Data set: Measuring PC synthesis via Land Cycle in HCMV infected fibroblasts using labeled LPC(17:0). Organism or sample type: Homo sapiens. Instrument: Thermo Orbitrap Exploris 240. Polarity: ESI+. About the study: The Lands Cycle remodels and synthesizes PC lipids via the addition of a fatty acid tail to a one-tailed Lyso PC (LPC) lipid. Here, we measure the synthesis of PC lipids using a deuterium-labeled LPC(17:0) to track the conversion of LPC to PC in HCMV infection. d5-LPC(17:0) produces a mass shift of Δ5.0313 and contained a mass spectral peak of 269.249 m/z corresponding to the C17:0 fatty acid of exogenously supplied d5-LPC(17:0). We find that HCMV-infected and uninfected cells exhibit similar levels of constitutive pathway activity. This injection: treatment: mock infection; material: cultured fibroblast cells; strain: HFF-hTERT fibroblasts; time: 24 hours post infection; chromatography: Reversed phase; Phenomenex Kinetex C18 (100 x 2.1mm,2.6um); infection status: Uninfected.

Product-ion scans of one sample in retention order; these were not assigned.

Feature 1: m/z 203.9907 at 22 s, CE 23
strong (>30%): 203.9907
medium (5-30%): 57.0581 59.0010 121.9324 202.0655

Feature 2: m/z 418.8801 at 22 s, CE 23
strong (>30%): 131.0393 161.1484 173.0145 195.0162 397.4691 416.1501

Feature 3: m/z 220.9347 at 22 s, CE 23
strong (>30%): 90.9767
medium (5-30%): 58.0632 63.9935 160.0964

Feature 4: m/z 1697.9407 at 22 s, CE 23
strong (>30%): 153.1872 305.8044 328.2840 457.5702 748.8378 1020.6013

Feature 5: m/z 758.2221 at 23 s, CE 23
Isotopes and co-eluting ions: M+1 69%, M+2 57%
strong (>30%): 299.0617 355.0696 359.0280 415.0364 429.0890 503.1072
medium (5-30%): 149.0451 167.0558 221.0844 225.0431 239.0953 281.0511 295.1035 341.0188 758.2202
weak (<5%): 358.9999 369.1234

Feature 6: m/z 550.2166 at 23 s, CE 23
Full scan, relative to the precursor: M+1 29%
strong (>30%): 150.9464 227.9738 258.2612 293.8512 298.8867 486.2988

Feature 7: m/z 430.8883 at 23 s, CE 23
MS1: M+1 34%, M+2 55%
strong (>30%): 94.8909 200.2494 202.0656 204.2521 312.1061 345.1704 360.0282 361.0276 363.0132

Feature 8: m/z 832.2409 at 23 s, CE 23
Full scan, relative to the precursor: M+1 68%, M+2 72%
strong (>30%): 355.0697
medium (5-30%): 107.9671 149.0452 167.0552 239.0949 281.0518 287.8890 295.1035 299.0617 345.0535 359.0295 415.0370 429.0883 454.1685 457.1348

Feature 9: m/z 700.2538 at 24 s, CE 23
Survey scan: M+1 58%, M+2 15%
strong (>30%): 203.0850
medium (5-30%): 153.8108 341.7531 392.3038 406.4624 500.8761 547.2383 547.4426 651.9427

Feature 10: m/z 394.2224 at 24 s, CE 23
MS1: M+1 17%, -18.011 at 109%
strong (>30%): 86.0067 254.7377 337.7235

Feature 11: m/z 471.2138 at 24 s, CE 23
strong (>30%): 471.2149
medium (5-30%): 55.0634 58.7051 65.6145 67.1402

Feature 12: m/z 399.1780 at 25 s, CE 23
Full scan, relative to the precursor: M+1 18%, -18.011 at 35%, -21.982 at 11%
strong (>30%): 399.1777
weak (<5%): 68.0242 115.0081 205.8876 325.7335

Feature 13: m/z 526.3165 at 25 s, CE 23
strong (>30%): 75.0430 101.9018 135.0062 196.9311 299.2147 499.4014

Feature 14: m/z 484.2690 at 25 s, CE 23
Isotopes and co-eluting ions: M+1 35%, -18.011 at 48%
strong (>30%): 203.0851
medium (5-30%): 77.9528 455.0485 461.7665

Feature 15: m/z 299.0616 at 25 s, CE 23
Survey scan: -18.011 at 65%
strong (>30%): 69.8080 76.6753 88.9118 223.5416 299.0615

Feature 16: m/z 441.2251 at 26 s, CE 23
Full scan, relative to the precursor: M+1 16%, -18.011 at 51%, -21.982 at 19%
strong (>30%): 441.2243
medium (5-30%): 185.7978
weak (<5%): 144.1051 174.8322 180.2321 187.1247 193.2395 240.1817

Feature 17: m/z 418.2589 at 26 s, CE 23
strong (>30%): 51.4415 55.5432 59.4747 97.3747 120.5281 145.2188 157.4691 159.0650 214.3895 232.1012 233.4396 239.0889 252.5515

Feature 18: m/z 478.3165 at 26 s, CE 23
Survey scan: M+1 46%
strong (>30%): 65.5058 68.1987 94.3438 102.8212 104.2202 112.6356 128.3226 167.4813 217.7398 359.0091

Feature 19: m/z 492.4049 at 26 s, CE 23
strong (>30%): 54.0475 88.9266 91.9044 143.9979 147.0694 157.8827 205.7620 221.7500 232.1232 308.2703 317.2744

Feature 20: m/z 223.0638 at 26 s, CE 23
strong (>30%): 223.0634
medium (5-30%): 115.1268 122.0247 128.1556

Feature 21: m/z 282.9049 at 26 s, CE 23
strong (>30%): 131.0004 228.0305

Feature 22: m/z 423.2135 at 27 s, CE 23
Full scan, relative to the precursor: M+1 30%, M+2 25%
strong (>30%): 423.2135
medium (5-30%): 83.9697 143.8355 262.9758 314.2578

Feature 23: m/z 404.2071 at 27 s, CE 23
strong (>30%): 58.0418 111.9614 120.1097 164.1836

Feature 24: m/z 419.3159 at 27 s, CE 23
strong (>30%): 91.0144 168.9337 176.9020 231.9717 234.7358

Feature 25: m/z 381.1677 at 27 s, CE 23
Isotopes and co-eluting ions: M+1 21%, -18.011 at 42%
strong (>30%): 381.1674
medium (5-30%): 53.8486 57.3580 59.8713 62.1202 79.6208 84.2637 102.7255 191.9602

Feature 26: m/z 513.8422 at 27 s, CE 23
strong (>30%): 122.1538 261.8878 314.3395 333.3470 422.1879

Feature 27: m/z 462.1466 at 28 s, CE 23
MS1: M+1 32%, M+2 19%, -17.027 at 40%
strong (>30%): 103.0607 135.0501 362.0921 372.2321 452.3409

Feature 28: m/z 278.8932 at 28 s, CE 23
strong (>30%): 77.0943 94.0202 144.1697 175.1059 197.2283

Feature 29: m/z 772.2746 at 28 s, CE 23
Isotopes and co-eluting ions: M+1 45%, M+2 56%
strong (>30%): 80.9480 81.9097 107.9667 143.9388 321.1799 354.8519 425.2720 511.8335 528.7904 616.7544

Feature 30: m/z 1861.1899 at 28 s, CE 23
strong (>30%): 187.9232 193.4086 195.5437 256.7911 352.7537 488.7560 1114.0238 1187.6903 1573.6603 1635.5693
